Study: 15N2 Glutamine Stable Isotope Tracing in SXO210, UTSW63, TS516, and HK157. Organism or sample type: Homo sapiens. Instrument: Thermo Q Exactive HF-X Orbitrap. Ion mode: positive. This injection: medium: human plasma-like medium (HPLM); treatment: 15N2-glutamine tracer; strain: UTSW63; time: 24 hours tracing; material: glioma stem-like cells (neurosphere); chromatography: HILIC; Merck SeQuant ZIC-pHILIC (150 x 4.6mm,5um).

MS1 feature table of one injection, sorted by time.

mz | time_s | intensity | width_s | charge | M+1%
204.097 | 596 | 2.9e4 | 19 | - | -
567.967 | 596 | 2.7e4 | 13 | - | -
175.118 | 596 | 2.6e4 | 58 | - | -
194.102 | 596 | 2.4e4 | 28 | - | -
693.894 | 596 | 2.3e4 | 8 | - | -
633.956 | 596 | 2.1e4 | 14 | - | -
529.983 | 598 | 2.8e5 | 14 | 1 | 10
545.957 | 598 | 1.3e5 | 13 | 1 | 13
567.925 | 598 | 1.2e5 | 15 | - | -
551.965 | 598 | 1.2e5 | 13 | - | -
589.006 | 598 | 8.1e4 | 13 | 1 | 30
573.933 | 598 | 7.8e4 | 15 | 1 | 27
589.907 | 598 | 7.8e4 | 15 | - | -
567.939 | 598 | 7.8e4 | 14 | - | -
573.947 | 598 | 4.8e4 | 12 | - | -
673.094 | 598 | 4.7e4 | 13 | - | -
586.974 | 598 | 4.7e4 | 12 | - | -
695.076 | 598 | 3.8e4 | 13 | - | -
93.021 | 598 | 3.3e4 | 95 | - | -
671.911 | 598 | 3.2e4 | 12 | - | -
569.924 | 598 | 3.2e4 | 5 | - | -
158.012 | 598 | 3.1e4 | 35 | - | -
365.206 | 598 | 2.6e4 | 26 | - | -
710.033 | 598 | 2.6e4 | 13 | - | -
701.085 | 598 | 2.4e4 | 7 | - | -
311.944 | 598 | 2.2e4 | 27 | - | -
551.952 | 599 | 2.9e5 | 15 | 1 | 22
570.996 | 599 | 9.8e4 | 15 | 1 | 27
139.987 | 599 | 2.5e4 | 25 | - | -
278.902 | 600 | 5.2e4 | 82 | - | -
200.058 | 600 | 4.1e4 | 32 | - | -
339.883 | 600 | 2.2e4 | 42 | - | -
180.941 | 600 | 2.2e4 | 23 | - | -
356.068 | 600 | 2.2e4 | 14 | - | -
246.889 | 600 | 2.2e4 | 38 | - | -
370.120 | 600 | 2.2e4 | 25 | - | -
126.970 | 601 | 1.7e5 | 55 | - | -
203.052 | 601 | 7.3e4 | 42 | - | -
589.949 | 601 | 3.6e4 | 18 | - | -
400.886 | 601 | 3.5e4 | 12 | - | -
319.876 | 601 | 2.8e4 | 68 | - | -
568.928 | 601 | 2.7e4 | 14 | - | -
296.101 | 601 | 2.7e4 | 35 | - | -
124.024 | 601 | 2.3e4 | 14 | - | -
219.026 | 601 | 2.2e4 | 7 | - | -
149.059 | 601 | 2.0e4 | 18 | - | -
176.875 | 602 | 6.9e4 | 23 | - | -
141.065 | 602 | 3.0e4 | 6 | - | -
188.907 | 602 | 2.0e4 | 26 | - | -
142.035 | 603 | 2.5e4 | 26 | - | -
484.826 | 603 | 2.2e4 | 22 | - | -
250.891 | 605 | 5.2e4 | 43 | - | -
360.864 | 605 | 2.4e4 | 11 | - | -
140.985 | 606 | 1.8e5 | 52 | - | -
444.029 | 606 | 4.3e4 | 7 | - | -
322.870 | 606 | 2.3e4 | 11 | - | -
164.008 | 606 | 2.1e4 | 14 | - | -
118.088 | 607 | 2.5e4 | 15 | - | -
290.883 | 607 | 2.1e4 | 14 | - | -
273.972 | 607 | 2.0e4 | 11 | - | -
150.026 | 608 | 2.8e4 | 43 | - | -
234.917 | 608 | 2.5e4 | 16 | - | -
216.978 | 608 | 2.2e4 | 72 | - | -
375.936 | 609 | 1.1e5 | 50 | - | -
172.975 | 609 | 7.3e4 | 35 | - | -
396.989 | 609 | 2.1e4 | 18 | - | -
146.925 | 610 | 5.3e4 | 78 | - | -
240.039 | 610 | 2.5e4 | 23 | - | -
219.026 | 610 | 2.3e4 | 7 | - | -
468.853 | 612 | 7.6e4 | 27 | - | -
118.065 | 612 | 3.7e4 | 12 | - | -
276.961 | 612 | 3.7e4 | 26 | - | -
190.071 | 612 | 3.0e4 | 18 | - | -
121.101 | 612 | 2.3e4 | 16 | - | -
224.062 | 612 | 2.2e4 | 11 | - | -
376.838 | 612 | 2.1e4 | 12 | - | -
386.152 | 612 | 2.1e4 | 25 | - | -
160.096 | 613 | 2.6e4 | 48 | - | -
299.977 | 613 | 2.4e4 | 32 | - | -
461.898 | 613 | 2.1e4 | 11 | - | -
391.283 | 613 | 2.0e4 | 38 | - | -
78.956 | 614 | 3.0e5 | 4 | - | -
136.096 | 614 | 3.8e4 | 20 | - | -
311.944 | 614 | 3.0e4 | 18 | - | -
252.048 | 614 | 2.9e4 | 13 | - | -
149.044 | 614 | 2.3e4 | 48 | - | -
466.139 | 614 | 2.2e4 | 9 | - | -
122.078 | 615 | 4.8e4 | 9 | - | -
187.126 | 615 | 4.0e4 | 26 | - | -
270.953 | 615 | 4.0e4 | 23 | - | -
337.886 | 615 | 2.7e4 | 7 | - | -
340.949 | 615 | 2.6e4 | 25 | - | -
353.954 | 615 | 2.1e4 | 8 | - | -
406.850 | 615 | 2.1e4 | 9 | - | -
316.858 | 615 | 2.0e4 | 9 | - | -
358.959 | 615 | 2.0e4 | 11 | - | -
374.902 | 616 | 9.4e4 | 15 | - | -
205.154 | 616 | 2.7e4 | 19 | - | -
187.037 | 616 | 2.6e4 | 9 | - | -
85.076 | 616 | 2.4e4 | 16 | - | -
313.174 | 616 | 2.2e4 | 12 | - | -
297.099 | 616 | 2.2e4 | 16 | - | -
452.878 | 617 | 7.4e4 | 53 | - | -
168.945 | 617 | 3.3e4 | 45 | - | -
424.972 | 617 | 3.2e4 | 7 | - | -
454.813 | 617 | 2.8e4 | 59 | - | -
354.856 | 617 | 2.8e4 | 26 | - | -
218.936 | 617 | 2.5e4 | 16 | - | -
114.892 | 617 | 2.5e4 | 19 | - | -
151.115 | 617 | 2.3e4 | 12 | - | -
78.955 | 619 | 2.7e5 | 11 | - | -
90.074 | 619 | 4.5e4 | 22 | - | -
235.080 | 619 | 2.2e4 | 13 | - | -
572.825 | 619 | 2.1e4 | 11 | - | -
115.086 | 619 | 2.0e4 | 18 | - | -
365.034 | 620 | 2.4e5 | 7 | 1 | 11
371.042 | 620 | 1.4e5 | 7 | - | -
387.016 | 620 | 1.4e5 | 8 | - | -
408.997 | 620 | 8.2e4 | 9 | - | -
156.948 | 620 | 5.2e4 | 6 | - | -
391.910 | 620 | 4.4e4 | 41 | - | -
393.024 | 620 | 4.4e4 | 7 | - | -
172.922 | 620 | 4.1e4 | 8 | - | -
292.935 | 620 | 3.3e4 | 23 | - | -
194.997 | 620 | 3.2e4 | 11 | - | -
299.060 | 620 | 3.0e4 | 8 | - | -
166.051 | 620 | 2.5e4 | 11 | - | -
118.110 | 620 | 2.2e4 | 66 | - | -
102.055 | 621 | 9.2e4 | 16 | - | -
538.166 | 621 | 4.9e4 | 4 | - | -
402.989 | 621 | 4.8e4 | 6 | - | -
287.086 | 621 | 4.5e4 | 7 | - | -
381.008 | 621 | 3.6e4 | 8 | - | -
88.039 | 621 | 3.3e4 | 16 | - | -
313.112 | 621 | 2.1e4 | 22 | - | -
200.102 | 621 | 2.0e4 | 22 | - | -
103.086 | 622 | 7.3e4 | 125 | - | -
631.168 | 622 | 3.3e4 | 5 | - | -
241.081 | 622 | 2.1e4 | 6 | - | -
447.027 | 623 | 1.1e5 | 7 | - | -
301.042 | 623 | 8.1e4 | 11 | - | -
463.001 | 623 | 7.6e4 | 8 | - | -
254.979 | 623 | 7.2e4 | 59 | - | -
484.983 | 623 | 6.9e4 | 7 | - | -
224.831 | 623 | 6.5e4 | 14 | - | -
469.009 | 623 | 5.7e4 | 7 | - | -
147.076 | 623 | 5.5e4 | 19 | - | -
112.075 | 623 | 3.2e4 | 48 | - | -
445.134 | 623 | 2.5e4 | 34 | - | -
204.912 | 623 | 2.3e4 | 9 | - | -
132.101 | 624 | 8.1e4 | 21 | - | -
403.130 | 624 | 7.1e4 | 9 | - | -
429.010 | 624 | 6.8e4 | 8 | - | -
180.086 | 624 | 6.3e4 | 12 | - | -
374.845 | 624 | 6.0e4 | 11 | - | -
122.106 | 624 | 5.8e4 | 19 | - | -
356.838 | 624 | 4.2e4 | 6 | - | -
488.947 | 624 | 4.2e4 | 9 | - | -
354.025 | 624 | 4.0e4 | 7 | - | -
176.884 | 624 | 3.4e4 | 6 | - | -
123.079 | 624 | 3.0e4 | 13 | - | -
307.025 | 624 | 2.5e4 | 16 | - | -
257.931 | 624 | 2.4e4 | 5 | - | -
259.128 | 624 | 2.3e4 | 14 | - | -
203.060 | 624 | 2.2e4 | 28 | - | -
244.190 | 624 | 2.1e4 | 13 | - | -
85.051 | 624 | 2.0e4 | 11 | - | -
132.065 | 626 | 2.4e5 | 6 | - | -
174.886 | 626 | 2.3e5 | 8 | - | -
398.810 | 626 | 2.0e5 | 6 | - | -
285.068 | 626 | 1.4e5 | 13 | - | -
205.081 | 626 | 9.8e4 | 6 | - | -
316.816 | 626 | 9.0e4 | 7 | - | -
114.055 | 626 | 6.8e4 | 9 | - | -
214.090 | 626 | 6.7e4 | 15 | - | -
420.791 | 626 | 5.7e4 | 6 | - | -
198.088 | 626 | 5.7e4 | 7 | - | -
183.964 | 626 | 5.6e4 | 8 | - | -
322.824 | 626 | 5.4e4 | 7 | - | -
436.765 | 626 | 5.4e4 | 6 | - | -
450.992 | 626 | 5.1e4 | 7 | - | -
182.892 | 626 | 4.6e4 | 7 | - | -
120.065 | 626 | 4.4e4 | 13 | - | -
296.832 | 626 | 4.1e4 | 7 | - | -
310.808 | 626 | 3.7e4 | 5 | - | -
200.967 | 626 | 3.4e4 | 25 | - | -
383.216 | 626 | 3.3e4 | 14 | - | -
217.081 | 626 | 3.3e4 | 11 | - | -
404.817 | 626 | 3.2e4 | 6 | - | -
160.908 | 626 | 2.6e4 | 5 | - | -
211.136 | 626 | 2.2e4 | 11 | - | -
144.934 | 626 | 2.2e4 | 8 | - | -
196.868 | 627 | 2.7e5 | 11 | - | -
294.834 | 627 | 1.8e5 | 7 | - | -
300.842 | 627 | 1.5e5 | 8 | - | -
184.073 | 627 | 1.4e5 | 11 | - | -
356.074 | 627 | 1.3e5 | 8 | - | -
382.835 | 627 | 1.1e5 | 6 | - | -
414.783 | 627 | 1.0e5 | 6 | - | -
284.868 | 627 | 8.8e4 | 8 | - | -
